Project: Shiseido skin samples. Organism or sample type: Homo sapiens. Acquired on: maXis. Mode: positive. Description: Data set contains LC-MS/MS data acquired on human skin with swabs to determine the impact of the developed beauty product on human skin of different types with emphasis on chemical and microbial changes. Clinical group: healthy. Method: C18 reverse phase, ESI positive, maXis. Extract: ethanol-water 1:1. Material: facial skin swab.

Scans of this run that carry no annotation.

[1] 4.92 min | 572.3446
{"mz_array": [103.0751,133.0858,147.1013,161.1170,178.1105,191.1293,203.0896,226.1499,235.9062,239.1372,246.9001,261.1339,277.0236,303.1416,337.0243,341.2163,352.2417,366.1734,378.1628,382.6692,383.7619,387.7965,406.8345,415.2075,418.5131,430.7697,437.8465,452.1896,459.4453,492.4405,506.3115,519.2818,533.8842,569.6348,569.8355,572.3467], "intensity_array": [20,7,11,8,7,12,10,7,8,7,7,7,9,6,7,7,6,6,14,7,7,6,7,8,6,8,7,6,6,8,7,6,7,6,21,100]}

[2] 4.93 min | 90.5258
{"mz_array": [79.0172,88.0226,88.1437,88.5271,88.5527], "intensity_array": [100,81,6,15,56]}

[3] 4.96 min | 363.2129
{"mz_array": [123.1168,177.0705,187.0685,199.9200,211.0661,215.2051,216.0349,227.0805,227.2407,230.9304,255.9034,276.1283,282.8691,286.3590,289.0889,309.8074,312.3814,335.8590,341.2904,342.1383,351.0772,351.1432,353.1391,357.2440], "intensity_array": [69,22,100,55,66,12,66,84,16,21,78,49,32,57,54,70,57,50,13,56,25,18,38,66]}

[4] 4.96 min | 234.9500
{"mz_array": [173.9771,180.9224,191.0553,193.0016,196.0435,198.9341,199.0409,207.9382,214.9446,216.9406,219.0662,220.9790], "intensity_array": [78,46,75,44,76,59,66,39,96,44,60,100]}

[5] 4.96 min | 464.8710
{"mz_array": [96.0894,203.0591,253.9188,256.8594,288.8106,289.1410,296.8446,299.3236,314.8498,321.3775,325.2895,332.7759,332.8627,339.8916,346.1340,362.3872,367.0306,368.8833,374.8040,379.3663,392.8452,393.8503,402.8469,408.1903,410.8404,411.3442,413.2932,421.1727,428.8531,445.8301,446.8557,447.8463,448.7193,456.8232,463.2596,464.8772], "intensity_array": [36,28,33,34,35,29,51,39,76,29,28,35,63,33,41,64,35,34,57,29,53,30,35,35,45,36,35,28,38,32,43,28,34,30,45,100]}

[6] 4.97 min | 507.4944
{"mz_array": [89.0613,117.9964,191.1280,195.1389,228.9060,229.9438,245.1661,292.8860,301.1015,305.1154,324.2128,332.4090,342.9192,348.9864,367.2987,369.0589,373.8314,386.4695,409.8897,433.9552,436.7704,437.8566,450.6544,451.9613,453.9799,454.9390,456.8260,469.2350,490.8060,498.4933,498.9862,499.5023,505.2770,505.3563], "intensity_array": [38,36,61,36,38,31,32,50,32,32,33,47,71,54,33,44,37,33,41,36,34,41,38,40,38,45,41,32,44,100,88,53,89,39]}

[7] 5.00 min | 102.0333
{"mz_array": [79.0183,84.0104,84.9602,88.0256,97.0299], "intensity_array": [52,11,100,46,27]}

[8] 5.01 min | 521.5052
{"mz_array": [95.0139,227.9256,247.0859,251.0168,259.9345,262.9355,265.9410,270.1069,277.8638,278.1559,319.9282,342.9083,358.9346,363.7131,364.6743,378.8486,394.8211,395.9886,408.8242,433.8228,433.9519,451.4950,454.9205,470.8132,481.9737,498.4923,507.4937,507.9931,508.4683,508.4959,510.0009,511.1339,516.5098,518.9654,519.3096,519.4957], "intensity_array": [6,6,6,7,7,8,7,7,11,7,7,6,6,7,6,7,6,7,8,6,6,14,6,8,10,22,100,18,9,8,14,7,11,7,11,6]}

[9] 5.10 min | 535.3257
{"mz_array": [89.0599,103.0780,117.0898,118.1025,131.1077,147.1017,161.1183,177.1100,181.1062,191.1225,205.1416,262.9293,263.1845,271.9279,282.1797,288.1337,312.1705,343.2289,356.3280,403.2304,408.8415,420.3311,445.2389,461.2794,470.8391,471.8093,473.3348,488.3174,506.8322,511.0117,517.8268,519.8067,532.3182,532.8216,533.3350,535.3279], "intensity_array": [3,6,11,3,4,6,5,4,3,3,3,4,5,11,6,3,5,3,3,4,3,3,3,3,4,3,3,5,4,4,3,5,10,7,3,100]}

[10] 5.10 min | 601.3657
{"mz_array": [83.0512,87.0814,99.0786,103.0770,127.0759,161.1171,171.0995,177.1448,219.1637,239.1340,255.1616,300.1562,303.1431,305.0110,339.9026,350.4011,350.9087,372.0092,387.8445,402.7570,406.2738,418.8893,446.8665,453.7603,463.2867,465.7895,485.7419,499.1465,585.4086,587.0001,592.2300,597.8798,598.3679,598.8917,599.3895,601.3623], "intensity_array": [3,2,3,8,3,7,2,2,3,3,3,4,3,2,3,3,3,3,3,2,3,3,3,3,4,4,4,2,3,3,3,2,6,15,3,100]}

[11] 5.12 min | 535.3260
{"mz_array": [87.0441,117.0938,131.1084,133.0859,153.0869,208.0887,219.1540,223.1487,253.9160,255.9104,265.1024,266.8483,272.9059,292.9106,338.8928,342.7993,343.7924,357.1644,359.0066,374.8183,374.8703,380.2358,391.3443,392.2016,412.3070,421.8258,430.8410,436.2311,461.4934,480.1444,486.2983,489.1650,504.8186,506.8033,519.6089,535.3300], "intensity_array": [6,7,5,6,6,5,5,5,5,7,5,7,6,6,6,5,7,5,5,5,6,5,5,5,7,5,6,7,6,5,6,5,7,7,6,100]}

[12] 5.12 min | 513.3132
{"mz_array": [103.0741,103.1255,107.0507,112.9906,133.0869,134.9907,147.1332,191.1185,197.9667,199.0922,230.9230,251.0344,256.8737,276.9212,285.8590,309.9249,314.8387,352.8708,362.8723,378.8524,379.8687,397.4728,400.3246,402.8733,415.1481,419.2256,440.2818,447.1084,454.2143,464.9015,465.2604,485.2995,508.4900,510.8030,511.3034,513.3132], "intensity_array": [17,16,10,9,10,11,11,9,10,12,10,13,13,14,13,11,10,13,13,10,9,11,10,12,12,10,13,11,13,12,10,10,13,12,17,100]}

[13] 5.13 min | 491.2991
{"mz_array": [90.0602,117.1004,147.0978,157.0771,165.0968,177.1142,196.9090,216.0941,227.1253,237.1134,283.0854,291.1758,301.8839,304.9622,319.9115,320.1818,329.2030,352.8604,352.8872,359.8748,366.8552,373.2143,376.8193,410.8404,429.1685,430.9920,431.0792,438.8336,447.8562,453.3039,488.2886,488.7921,489.1152,489.1662,489.2818,491.2965], "intensity_array": [8,25,10,9,10,9,10,10,8,10,11,12,13,15,11,13,8,10,9,11,11,8,13,9,11,8,10,13,8,12,9,12,9,12,9,100]}

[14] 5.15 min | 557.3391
{"mz_array": [103.0759,117.0925,147.1033,165.1123,191.1365,219.1259,233.0655,249.1075,266.0773,266.8394,290.8158,290.9916,301.2201,330.1978,338.8449,344.8479,348.0133,363.3640,365.8406,367.3353,377.1954,414.7383,421.2132,448.4938,457.7818,479.9470,516.3018,517.0309,525.2480,526.7780,538.3344,548.2526,548.2974,554.8499,555.3254,557.3415], "intensity_array": [16,14,11,9,10,12,10,11,13,16,11,13,15,12,13,11,11,10,11,10,14,13,9,16,10,11,19,9,11,9,11,10,10,11,13,100]}

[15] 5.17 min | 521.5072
{"mz_array": [104.0798,105.0522,110.0697,133.0839,138.0070,160.0733,173.9911,180.1035,186.9922,191.1367,231.0954,238.9612,249.1680,257.8881,265.8932,283.1729,339.9489,351.1501,368.8747,397.9391,418.1656,422.2617,433.1788,435.2852,441.3497,464.3283,471.2006,480.4936,498.4985,499.0019,507.5007,507.6578,507.9998,511.5057,516.4984,519.3202], "intensity_array": [11,11,17,19,10,15,11,14,14,18,13,11,10,13,14,10,18,10,10,13,14,11,10,16,14,13,12,11,44,19,100,10,16,11,25,27]}

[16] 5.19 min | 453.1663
{"mz_array": [103.0758,117.0877,162.9480,175.1305,177.0891,179.1255,205.1220,233.0703,257.8169,261.1040,265.1295,266.8506,275.1431,276.8320,278.1118,289.0386,295.9903,300.9104,329.8943,355.1870,376.0142,390.8806,412.3127,419.9632,421.8369,427.2805,427.3426,435.8656,437.1991,437.2914,441.4029,451.2415,453.1679], "intensity_array": [15,8,4,2,3,3,4,3,6,3,5,6,4,5,2,4,4,3,4,5,5,2,5,3,4,2,5,4,6,3,5,3,100]}

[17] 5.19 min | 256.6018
{"mz_array": [108.0880,117.0896,143.0069,147.0023,147.0360,154.9984,163.0484,169.0507,170.0631,174.0968,186.9017,195.1215,209.0493,210.0603,218.9306,227.1229,236.0878,238.9867,239.1454,239.1799,239.1997,245.0544,245.0980,250.8649,252.9503,254.0981,254.9507,255.1017], "intensity_array": [20,28,14,15,27,26,36,24,10,15,27,36,9,32,20,15,100,16,22,26,33,24,27,17,6,63,35,26]}

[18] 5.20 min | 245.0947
{"mz_array": [135.0820,169.0548,175.0622,178.0545,189.8952,197.9081,223.1464,227.0574,236.0961,239.9325,245.0978], "intensity_array": [6,7,4,6,6,10,8,2,14,7,100]}

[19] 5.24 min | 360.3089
{"mz_array": [197.1319,204.9128,227.1999,228.2007,234.9320,235.8567,244.9107,253.9095,254.9128,262.9121,269.0915,271.9150,279.8820,329.8790,334.6841,338.8983,341.8878,349.3633,358.2870,360.3083], "intensity_array": [3,5,100,12,3,4,3,6,4,4,4,5,4,4,5,3,3,3,4,77]}

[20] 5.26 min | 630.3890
{"mz_array": [102.0701,103.0730,118.0931,147.0985,161.1245,173.1183,187.1130,209.1380,219.1231,265.1430,266.7280,279.0839,358.2215,387.1323,388.8881,393.1768,404.2306,411.3024,415.0168,437.8683,438.2007,453.3318,458.8307,465.2460,474.5086,505.8495,521.6099,532.7946,536.3271,618.6978,627.3837,627.8702,628.3388,628.4160,628.8668,630.3888], "intensity_array": [4,3,3,2,2,3,4,5,2,2,2,3,3,2,2,2,2,2,3,3,3,3,2,2,2,2,3,4,2,2,5,3,2,6,2,100]}

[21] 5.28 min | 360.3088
{"mz_array": [145.0486,197.0738,223.0627,226.8939,227.0897,227.1993,227.2669,228.2066,236.9006,244.9012,247.0877,255.8916,260.9103,262.9122,264.9219,271.9182,279.9088,281.8900,294.3637,294.8995,308.9015,311.8747,318.8958,331.2147,333.1894,335.9218,340.8770,342.2584,342.6500,344.3142,345.0035,347.2410,348.8963,360.3102], "intensity_array": [6,7,4,10,7,100,5,10,12,10,8,4,3,9,8,11,10,8,9,7,7,10,4,5,12,5,7,6,11,7,5,5,4,85]}

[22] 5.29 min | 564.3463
{"mz_array": [89.0642,103.0730,117.0900,118.0884,134.0725,135.0785,173.1121,177.1146,182.0335,187.1173,194.1222,199.0792,205.1424,210.0992,219.1577,283.8932,302.1935,314.3734,326.8098,335.3840,344.8620,347.2032,397.8690,406.1417,416.7935,467.3379,504.4494,515.9986,530.7760,531.1133,533.4418,561.3445,561.8327,561.8615,562.5272,564.3464], "intensity_array": [2,4,3,2,2,3,2,5,2,2,2,2,3,2,3,3,2,2,2,2,3,3,2,3,2,2,2,2,3,2,2,3,4,3,3,100]}

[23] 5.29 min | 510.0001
{"mz_array": [89.0573,103.0739,109.0827,110.1009,117.0937,143.0918,177.1117,196.1135,223.1724,267.1909,299.1886,307.1896,329.1913,375.3514,384.2325,405.8130,407.8194,424.4725,433.9405,436.4755,447.2743,449.7625,451.4908,451.9903,453.9537,461.3276,487.2870,489.4816,498.4902,498.9955,501.1587,507.2828,507.4987,507.9407,507.9902,508.2949], "intensity_array": [10,13,10,7,8,8,10,7,8,6,6,8,7,8,8,7,7,10,11,9,7,8,9,7,7,7,10,8,49,7,6,18,100,8,34,8]}

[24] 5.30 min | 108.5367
{"mz_array": [89.9648,91.0274,97.0294,97.9873,98.9733,103.9503], "intensity_array": [83,100,98,81,30,16]}

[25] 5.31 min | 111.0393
{"mz_array": [88.0258,91.0268,97.0333], "intensity_array": [100,80,86]}

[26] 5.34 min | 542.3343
{"mz_array": [89.0561,117.0885,123.0891,131.1043,135.1175,261.1343,329.8845,332.8559,340.8865,354.3391,354.8382,361.8714,368.8800,373.2026,386.9784,400.8688,401.7035,454.9290,483.2440,488.8177,489.4811,490.7889,498.4913,498.9897,502.5684,507.4984,507.9958,509.3300,509.9318,510.0065,519.0045,519.9925,520.6392,539.3145,540.7358,542.3316], "intensity_array": [14,24,11,11,16,21,23,11,16,15,13,15,11,10,13,12,11,15,12,21,14,10,46,14,11,100,13,12,12,13,45,12,12,12,10,97]}

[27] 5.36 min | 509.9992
{"mz_array": [89.0647,95.0065,101.0591,117.0870,133.0847,155.0666,158.0215,217.1082,229.9206,233.1745,237.1918,249.1723,305.1874,319.9492,320.8763,321.9517,337.9385,350.8947,388.8273,404.4855,412.9332,418.4587,426.1440,426.8340,453.3276,460.5067,491.2819,498.4923,498.6081,507.5023,507.9930,508.1696,508.4924], "intensity_array": [23,16,20,17,69,21,20,27,20,22,17,16,17,18,22,19,16,21,25,21,19,29,26,21,17,23,15,54,16,100,30,17,27]}

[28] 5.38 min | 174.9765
{"mz_array": [116.9998,138.9671,156.9632,158.9736,164.0705,164.9592], "intensity_array": [42,53,100,35,7,40]}

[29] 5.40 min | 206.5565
{"mz_array": [105.0325,105.0575,106.0208,143.9989,160.9964,162.0118,178.9978,197.0108,200.9665], "intensity_array": [100,6,4,8,15,7,5,29,4]}

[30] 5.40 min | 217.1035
{"mz_array": [105.0348,106.0384,160.9261,160.9929,162.0019,163.0963,176.9277,179.0347,194.9482,195.0487,196.2240,197.0118,204.0531,205.0189,215.0228,217.1042], "intensity_array": [37,2,2,11,3,3,2,3,3,6,3,9,6,3,22,100]}

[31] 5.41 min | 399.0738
{"mz_array": [223.9372,230.9289,233.0301,256.8840,261.1035,266.8694,268.0645,270.9128,271.9296,282.9369,285.0900,293.8664,294.2853,295.2833,308.9066,309.9088,310.9160,321.3782,329.8423,333.1313,334.0924,337.1023,337.8732,338.1020,341.1336,352.2117,353.3625,357.8918,359.2519,360.7954,364.1523,364.8586,365.1484,369.8920,373.6887,379.3134], "intensity_array": [46,22,24,37,19,33,27,34,43,21,25,30,100,25,43,23,59,31,18,25,41,34,23,16,25,25,40,21,26,14,32,18,38,49,28,14]}

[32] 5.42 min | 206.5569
{"mz_array": [95.0884,105.0349,153.8981,170.9658,179.0050,188.9668,189.9710,195.0475], "intensity_array": [27,90,11,100,46,51,48,53]}

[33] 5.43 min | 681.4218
{"mz_array": [103.0773,104.0750,117.0921,133.0847,161.1165,180.1058,191.1218,195.0438,199.1014,207.1108,231.1359,233.0300,249.1593,267.1818,312.2168,340.8972,341.2494,363.1401,367.2271,374.3521,450.7824,452.7543,463.2530,492.8094,505.1301,553.2889,564.8307,582.2220,604.9046,624.7456,674.0370,678.4178,678.9090,679.3088,679.4450,681.4201], "intensity_array": [8,2,2,4,2,2,4,2,2,3,2,2,2,3,2,2,2,3,2,2,2,3,3,2,3,2,2,2,2,2,2,4,5,2,2,100]}

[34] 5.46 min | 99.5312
{"mz_array": [79.0160,88.0236,90.9569,97.0295], "intensity_array": [21,100,4,59]}

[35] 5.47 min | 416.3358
{"mz_array": [164.0656,171.1375,172.1412,194.0915,236.0452,246.2072,246.9740,255.2344,275.1190,290.9023,291.1642,300.8578,311.1129,313.0689,316.8467,358.2724,358.8644,359.9760,363.1644,368.8773,370.8627,385.2307,388.3409,394.9386,396.8477,400.3609,403.1060,404.7634,407.3786,407.4179,416.3389], "intensity_array": [5,95,16,4,6,5,3,5,3,4,3,4,4,3,4,3,5,5,3,10,4,5,3,5,3,3,4,4,4,3,100]}

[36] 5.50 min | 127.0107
{"mz_array": [99.0019,102.9690,114.0429], "intensity_array": [58,62,100]}

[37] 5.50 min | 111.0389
{"mz_array": [79.0180,97.0174,97.9905,98.0301,99.0835], "intensity_array": [86,89,63,100,14]}

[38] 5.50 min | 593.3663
{"mz_array": [103.0758,117.0919,118.0927,131.1073,133.0841,173.0989,174.1046,187.1157,211.0122,251.0661,284.8536,303.1913,307.1583,311.1986,361.8767,362.1422,378.2167,402.2578,431.8621,438.3465,488.8101,503.3557,527.7957,549.4285,551.2738,560.9205,563.8815,585.5073,589.0141,590.3487,590.8619,590.8955,591.2895,591.3478,591.3755,593.3690], "intensity_array": [7,5,3,3,4,3,3,6,3,3,5,3,3,3,3,3,3,4,3,3,3,5,3,5,3,3,4,3,3,6,4,4,3,3,4,100]}

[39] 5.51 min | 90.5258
{"mz_array": [79.0211,88.0235], "intensity_array": [15,100]}

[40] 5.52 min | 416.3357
{"mz_array": [81.0288,103.0756,131.0703,133.0442,133.0632,171.1375,172.1435,173.1417,177.1134,246.1397,267.2734,308.8991,315.8282,329.8838,332.7699,339.0620,359.3858,370.8836,387.2047,389.8688,396.8684,397.3734,397.7744,398.8594,399.8540,405.0418,414.1444,416.3335], "intensity_array": [4,3,3,5,3,100,7,4,4,3,4,3,5,5,5,4,3,4,5,3,3,5,3,3,6,4,5,64]}
